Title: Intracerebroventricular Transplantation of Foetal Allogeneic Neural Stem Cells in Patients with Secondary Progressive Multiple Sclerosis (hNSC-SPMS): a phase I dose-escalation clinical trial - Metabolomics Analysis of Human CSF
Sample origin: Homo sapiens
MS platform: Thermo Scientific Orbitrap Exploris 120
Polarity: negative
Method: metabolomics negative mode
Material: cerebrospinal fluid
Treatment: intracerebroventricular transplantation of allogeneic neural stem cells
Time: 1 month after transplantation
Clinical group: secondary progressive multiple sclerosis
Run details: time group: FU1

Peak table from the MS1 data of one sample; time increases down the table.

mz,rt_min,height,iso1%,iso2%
874.4903,2.68,2.0e5,54,-
129.0557,2.68,2.0e5,-,-
163.0401,2.68,2.0e5,-,-
143.9915,2.68,1.8e5,-,-
149.0608,2.68,1.8e5,-,-
179.0562,2.68,1.7e5,-,-
804.5745,2.68,1.6e5,-,-
750.5438,2.68,1.5e5,-,-
116.9724,2.68,1.5e5,-,-
201.9575,2.68,1.5e5,-,-
157.1234,2.68,1.4e5,-,-
159.0662,2.68,1.4e5,-,-
854.5915,2.68,1.4e5,-,-
121.0296,2.68,1.3e5,-,-
143.0713,2.68,1.3e5,-,-
309.1743,2.68,1.2e5,-,-
285.0831,2.68,1.1e5,-,-
275.0544,2.68,1.1e5,-,-
115.0401,2.68,1.1e5,-,-
825.1426,2.68,1.1e5,76,-
157.0870,2.68,1.1e5,-,-
581.0494,2.68,1.0e5,-,-
117.0556,2.68,9.7e4,-,-
469.2829,2.68,8.7e4,-,-
215.0329,2.68,8.4e4,-,-
157.0507,2.68,7.6e4,-,-
173.0819,2.68,7.5e4,-,-
71.0138,2.68,7.3e4,-,-
403.3064,2.68,7.3e4,-,-
117.0193,2.68,7.0e4,-,-
731.0666,2.69,6.5e5,74,49
99.9257,2.69,3.8e5,-,-
897.1529,2.69,3.0e5,-,-
391.1254,2.69,1.6e5,-,-
557.4969,2.69,1.6e5,-,-
785.0534,2.69,1.5e5,72,92
171.1027,2.69,1.4e5,-,-
241.2173,2.69,1.4e5,-,-
374.0446,2.69,1.2e5,-,-
89.0421,2.69,1.1e5,-,-
131.0350,2.69,9.2e4,-,-
156.9124,2.69,7.9e4,-,-
135.0430,2.69,7.6e4,-,-
383.1568,2.69,7.3e4,-,-
431.0872,2.69,4.8e5,19,-
134.0472,2.69,1.5e5,-,-
451.2914,2.69,8.8e4,-,-
508.0306,2.69,8.5e4,-,-
722.1466,2.69,8.2e4,-,-
300.0257,2.70,9.2e5,-,-
372.0648,2.70,8.9e5,-,-
301.0233,2.70,6.5e5,-,-
463.0590,2.70,3.4e5,-,-
587.1063,2.70,1.9e5,49,-
167.0201,2.70,1.8e5,-,-
302.0227,2.70,1.1e5,-,-
373.0627,2.70,7.4e5,20,-
389.0765,2.70,4.6e5,28,-
298.0463,2.70,3.2e5,-,-
431.0327,2.70,2.7e5,-,-
597.0811,2.70,2.1e5,-,-
412.3432,2.70,1.0e5,-,-
524.0621,2.70,9.4e4,-,-
225.0317,2.70,8.1e4,-,-
166.9937,2.71,2.3e5,-,-
595.1020,2.71,1.4e5,59,32
467.1235,2.71,1.2e5,-,-
649.0888,2.71,1.0e5,-,-
805.5786,2.71,6.7e4,-,-
521.0829,2.71,8.9e5,43,28
789.0354,2.71,5.6e5,58,52
761.1314,2.71,1.1e5,77,-
445.2391,2.71,9.6e4,-,-
857.0931,2.72,8.9e5,67,95
418.3439,2.72,1.3e5,-,-
168.9894,2.72,9.5e4,-,-
432.0321,2.72,7.9e4,-,-
611.3836,2.72,7.6e4,-,-
141.0169,2.72,9.8e5,-,-
821.1166,2.72,9.3e5,74,59
221.1215,2.72,4.2e5,-,-
136.8632,2.72,2.4e5,-,-
535.4023,2.72,1.1e5,-,-
160.0377,2.72,1.0e5,-,-
645.1305,2.73,4.2e5,54,83
609.1537,2.73,3.0e5,49,30
331.1587,2.73,1.2e5,-,-
587.3391,2.73,1.0e5,-,-
171.1391,2.73,9.4e4,-,-
150.0092,2.73,8.6e4,-,-
403.3064,2.73,7.3e4,-,-
303.2330,2.73,5.1e5,-,-
361.2596,2.73,4.8e5,16,-
351.2306,2.73,4.1e5,-,-
463.3278,2.73,3.8e5,-,-
511.3584,2.73,2.8e5,37,-
719.1491,2.73,1.5e5,-,-
449.3118,2.73,1.2e5,-,-
721.1466,2.73,1.1e5,-,-
955.1227,2.73,8.2e4,-,-
582.0494,2.73,6.7e4,-,-
207.1057,2.73,6.7e4,-,-
89.0244,2.73,4.3e5,-,-
323.1897,2.73,2.3e5,-,-
701.5944,2.73,1.9e5,64,-
309.2047,2.73,1.7e5,-,-
439.2833,2.73,1.6e5,-,-
785.0542,2.73,1.4e5,-,-
293.1793,2.73,1.4e5,-,-
657.1023,2.73,7.0e4,-,-
689.3249,2.74,3.0e5,-,-
787.0512,2.74,1.1e5,-,-
374.0450,2.74,1.1e5,-,-
135.8948,2.74,1.0e5,-,-
65.0145,2.74,3.4e5,-,-
377.2903,2.74,2.6e5,30,-
417.3221,2.74,2.2e5,-,-
117.9326,2.74,1.3e5,-,-
505.0517,2.74,1.2e5,-,-
398.3278,2.74,1.2e5,-,-
89.0421,2.74,9.6e4,-,-
388.2984,2.74,8.7e4,-,-
375.0598,2.74,7.9e4,-,-
248.0799,2.75,3.7e5,-,-
412.3432,2.75,2.1e5,-,-
798.1273,2.75,9.3e4,-,-
599.0600,2.75,2.2e5,58,-
685.1153,2.75,1.8e5,51,-
900.1818,2.75,1.7e5,-,-
725.0870,2.75,1.6e5,-,-
613.0759,2.75,1.4e5,52,-
797.1258,2.75,9.9e4,-,-
799.1243,2.75,9.6e4,-,-
880.1935,2.75,7.9e4,-,-
315.0578,2.76,2.0e5,-,-
954.1234,2.76,1.4e5,-,-
660.0762,2.76,1.3e5,-,-
167.0201,2.76,1.1e5,-,-
643.0865,2.76,1.0e5,-,-
275.0544,2.76,8.1e4,-,-
655.1591,2.76,7.9e4,-,-
893.2092,2.76,7.4e4,-,-
597.0811,2.76,1.3e6,43,31
633.0575,2.76,1.0e6,51,64
584.0785,2.76,8.7e5,45,34
561.0529,2.76,4.6e5,-,-
298.0464,2.76,3.6e5,-,-
135.9710,2.76,1.6e5,-,-
838.1854,2.76,9.1e4,-,-
898.1825,2.77,5.4e5,-,-
894.2058,2.77,2.2e5,85,-
110.9758,2.77,8.2e4,-,-
523.0622,2.77,1.3e6,-,-
595.1016,2.77,8.2e5,28,-
91.0220,2.77,7.7e5,-,-
655.0501,2.77,6.2e5,49,37
376.0232,2.77,6.0e5,-,-
302.9851,2.77,5.0e5,-,-
377.0213,2.77,4.7e5,-,-
451.0577,2.77,4.6e5,-,-
951.1249,2.77,3.0e5,83,-
819.1373,2.77,2.5e5,63,-
879.2153,2.77,2.3e5,38,-
303.9846,2.77,1.4e5,-,-
669.1202,2.77,1.2e5,-,-
277.1843,2.77,1.2e5,-,-
217.8539,2.78,2.0e5,-,-
529.0672,2.78,1.7e5,-,-
465.1190,2.78,9.2e5,-,-
120.0316,2.78,3.0e5,-,-
317.0371,2.78,2.8e5,-,-
579.0525,2.79,9.5e5,43,28
543.1194,2.79,7.3e5,-,-
216.8538,2.79,7.0e5,-,-
544.1201,2.79,4.2e5,-,-
565.1640,2.79,3.9e5,-,-
905.2285,2.79,2.4e5,-,-
575.1090,2.79,1.1e6,36,-
683.1726,2.79,9.4e5,40,-
551.1481,2.79,9.1e5,-,-
549.1318,2.79,6.0e5,-,-
836.1874,2.79,5.5e5,52,-
550.1273,2.79,4.6e5,54,-
449.0981,2.79,3.0e5,-,-
134.8946,2.80,9.5e5,-,-
896.1839,2.80,9.2e5,-,-
449.0434,2.80,7.4e5,29,-
552.1472,2.80,6.3e5,-,-
881.0826,2.80,3.1e5,82,-
885.5495,2.80,2.6e5,-,-
446.0849,2.80,2.5e5,-,-
734.0954,2.81,1.4e6,50,37
445.0846,2.81,9.0e5,-,-
126.9647,2.81,7.1e5,-,-
897.1834,2.81,6.2e5,-,-
899.1826,2.81,4.9e5,-,-
372.3037,2.81,2.0e5,-,-
375.0246,2.81,1.1e5,-,-
533.4063,2.82,1.4e6,41,-
453.2710,2.82,3.9e5,-,-
443.2419,2.82,3.3e5,-,-
953.1234,2.82,2.8e5,83,-
818.5909,2.82,2.0e5,-,-
445.2396,2.82,1.6e5,-,-
834.1900,2.82,1.5e6,68,-
467.2866,2.82,1.3e6,20,-
149.0095,2.82,1.2e6,-,-
372.2756,2.82,1.2e6,22,-
255.2330,2.82,9.5e5,17,-
283.2643,2.82,5.1e5,-,-
519.3908,2.82,5.0e5,43,-
533.3515,2.82,4.8e5,-,-
473.3850,2.82,3.9e5,-,-
659.5469,2.82,3.5e5,-,-
611.3836,2.82,2.9e5,-,-
750.5443,2.82,2.5e5,-,-
613.5414,2.82,2.5e5,-,-
312.0987,2.82,2.5e5,-,-
88.0040,2.82,2.0e5,-,-
372.1199,2.82,1.9e5,-,-
101.0244,2.82,1.8e5,-,-
749.1339,2.82,1.7e5,-,-
778.5759,2.82,1.6e5,-,-
803.5636,2.82,2.0e5,-,-
874.4903,2.82,2.0e5,-,-
845.6122,2.82,2.0e5,-,-
92.0216,2.82,1.8e5,-,-
201.9575,2.82,1.4e5,-,-
427.1999,2.82,1.3e5,-,-
609.5099,2.83,7.0e5,-,-
373.1170,2.83,1.6e5,-,-
587.3392,2.83,1.6e5,-,-
659.0269,2.83,1.4e6,50,35
280.2364,2.83,4.2e5,-,-
892.2316,2.83,2.3e5,-,-
180.0336,2.83,1.8e5,-,-
749.0766,2.83,1.7e5,-,-
779.1162,2.83,1.1e5,-,-
103.0400,2.83,1.1e5,-,-
279.2329,2.84,1.3e6,-,-
785.0537,2.84,8.3e5,58,77
595.1024,2.84,3.8e5,51,-
613.0758,2.84,3.5e5,58,-
391.3059,2.84,3.4e5,-,-
817.5794,2.84,3.2e5,-,-
732.0667,2.84,2.8e5,-,-
739.1027,2.84,2.8e5,-,-
802.5604,2.84,2.5e5,-,-
221.1214,2.84,2.4e5,-,-
166.9937,2.84,2.3e5,-,-
248.0800,2.84,2.1e5,-,-
87.0089,2.84,2.0e5,-,-
817.1566,2.84,2.0e5,-,-
387.0973,2.84,1.9e5,-,-
797.1264,2.84,1.5e5,-,-
94.9808,2.84,1.2e5,-,-
896.2076,2.84,9.2e5,54,20
537.0777,2.84,4.5e5,-,-
151.0065,2.84,1.8e5,-,-
799.1241,2.84,1.2e5,-,-
893.2304,2.85,2.7e5,-,-
663.1045,2.85,1.5e5,-,-
225.0619,2.85,9.8e5,-,-
241.2173,2.85,7.3e5,-,-
156.9447,2.85,4.4e5,-,-
74.9908,2.86,1.4e6,-,-
373.0452,2.86,1.2e6,-,-
315.0580,2.86,1.0e6,-,-
317.0723,2.86,1.0e6,-,-
285.0652,2.86,7.4e5,-,-
227.0218,2.86,5.4e5,-,-
150.0092,2.86,3.7e5,-,-
155.0017,2.86,3.5e5,-,-
160.9374,2.86,3.2e5,-,-
118.9180,2.86,2.3e5,-,-
241.0391,2.86,1.4e6,-,-
92.0216,2.86,1.4e6,-,-
567.0883,2.86,1.3e6,44,36
141.0169,2.86,1.2e6,-,-
118.9328,2.86,8.6e5,-,-
857.0929,2.86,5.8e5,-,-
374.0447,2.86,5.4e5,-,-
93.0013,2.86,4.8e5,-,-
74.9900,2.86,4.8e5,-,-
723.1073,2.86,3.8e5,-,-
431.0328,2.86,2.5e5,-,-
117.9323,2.86,2.4e5,-,-
225.0076,2.86,1.8e5,-,-
359.0838,2.87,4.7e5,-,-
136.8631,2.87,4.6e5,-,-
375.0421,2.87,2.3e5,-,-
275.0545,2.87,2.1e5,-,-
135.9710,2.87,1.7e5,-,-
703.3406,2.87,1.3e6,54,25
611.1329,2.87,6.9e5,-,-
300.0258,2.87,5.4e5,-,-
301.0233,2.87,3.9e5,-,-
584.0787,2.87,3.3e5,-,-
511.1149,2.87,1.1e6,-,-
671.1535,2.87,9.0e5,40,-
523.0795,2.87,7.9e5,29,-
551.1478,2.87,6.1e5,50,-
859.0906,2.87,5.9e5,57,-
613.1301,2.87,3.3e5,-,-
597.0810,2.87,3.1e5,-,-
929.1317,2.87,2.6e5,-,-
504.1217,2.88,9.7e5,-,-
858.0926,2.88,6.2e5,-,-
449.0434,2.88,4.3e5,-,-
136.8917,2.88,9.1e5,-,-
248.0800,2.88,4.2e5,-,-
443.2423,2.88,3.8e5,-,-
68.9958,2.88,3.2e5,-,-
391.3142,2.88,2.5e5,-,-
868.6071,2.88,2.4e5,-,-
147.9589,2.88,1.4e5,-,-
731.0666,2.89,7.2e5,68,47
804.1068,2.89,4.7e5,66,44
265.1479,2.89,4.5e5,-,-
821.1167,2.89,3.8e5,66,-
818.5914,2.89,2.4e5,-,-
465.3071,2.89,2.1e5,-,-
930.1341,2.89,2.1e5,-,-
236.0962,2.89,1.8e5,-,-
891.2315,2.89,1.4e5,-,-
309.1743,2.89,1.3e5,-,-
467.2866,2.89,1.2e6,-,-
239.0772,2.89,8.8e5,-,-
283.2643,2.89,5.7e5,-,-
803.1061,2.89,5.2e5,-,-
253.2172,2.89,4.9e5,-,-
583.4944,2.89,4.3e5,-,-
845.6146,2.89,3.5e5,67,-
611.3836,2.89,3.0e5,-,-
594.3757,2.89,2.4e5,-,-
830.5917,2.89,2.0e5,-,-
817.1577,2.89,1.8e5,-,-
103.0401,2.89,1.5e5,-,-
357.0136,2.89,1.3e5,-,-
785.6697,2.89,1.1e5,-,-
407.2656,2.90,3.4e5,-,-
701.5943,2.90,2.6e5,-,-
471.3328,2.90,1.8e5,-,-
535.4134,2.90,1.0e5,-,-
71.0139,2.90,9.8e4,-,-
533.3519,2.90,5.9e5,46,-
744.5547,2.90,2.2e5,41,-
614.5449,2.90,2.1e5,-,-
433.3324,2.90,1.7e5,-,-
702.5062,2.90,1.6e5,-,-
719.5132,2.90,9.1e4,-,-
726.5445,2.90,8.4e4,-,-
473.3850,2.91,7.1e5,34,-
701.5213,2.91,6.6e5,45,-
750.5443,2.91,5.9e5,51,-
627.5205,2.91,4.8e5,51,-
427.2003,2.91,3.9e5,-,-
778.5759,2.91,2.9e5,-,-
742.5393,2.91,2.2e5,-,-
701.5027,2.91,2.2e5,-,-
163.0401,2.91,1.5e5,-,-
281.2485,2.91,1.4e5,-,-
660.5672,2.91,1.4e5,-,-
803.6622,2.91,4.2e5,63,-
585.5103,2.91,4.0e5,38,-
468.2895,2.91,2.6e5,-,-
776.5601,2.91,1.8e5,53,-
557.4788,2.91,1.6e5,-,-
469.2833,2.91,9.1e4,-,-
279.2330,2.91,1.5e6,15,-
613.5415,2.91,4.6e5,-,-
449.2579,2.91,3.8e5,-,-
537.0777,2.91,2.9e5,-,-
617.4822,2.91,2.5e5,-,-
551.3625,2.91,1.7e5,-,-
227.2017,2.91,1.7e5,-,-
326.1878,2.91,1.7e5,-,-
597.5102,2.91,1.1e5,-,-
159.0663,2.91,9.5e4,-,-
534.4096,2.92,7.6e5,-,-
519.3908,2.92,7.2e5,36,-
89.0244,2.92,6.0e5,-,-
609.5097,2.92,4.7e5,-,-
161.0456,2.92,3.3e5,-,-
180.0336,2.92,2.6e5,-,-
614.0762,2.92,2.2e5,45,-
165.0194,2.92,2.0e5,-,-
611.3292,2.92,1.9e5,-,-
94.9808,2.92,1.7e5,-,-
441.2629,2.92,1.7e5,-,-
128.0354,2.92,1.4e5,-,-
257.1758,2.92,1.4e5,-,-
74.9907,2.92,1.4e5,-,-
179.0350,2.92,1.3e5,-,-
299.0809,2.92,1.2e5,-,-
869.6102,2.92,1.1e5,-,-
597.3676,2.92,1.1e5,-,-
143.0714,2.92,1.1e5,-,-
115.0401,2.92,9.6e4,-,-
317.0723,2.92,9.3e4,-,-
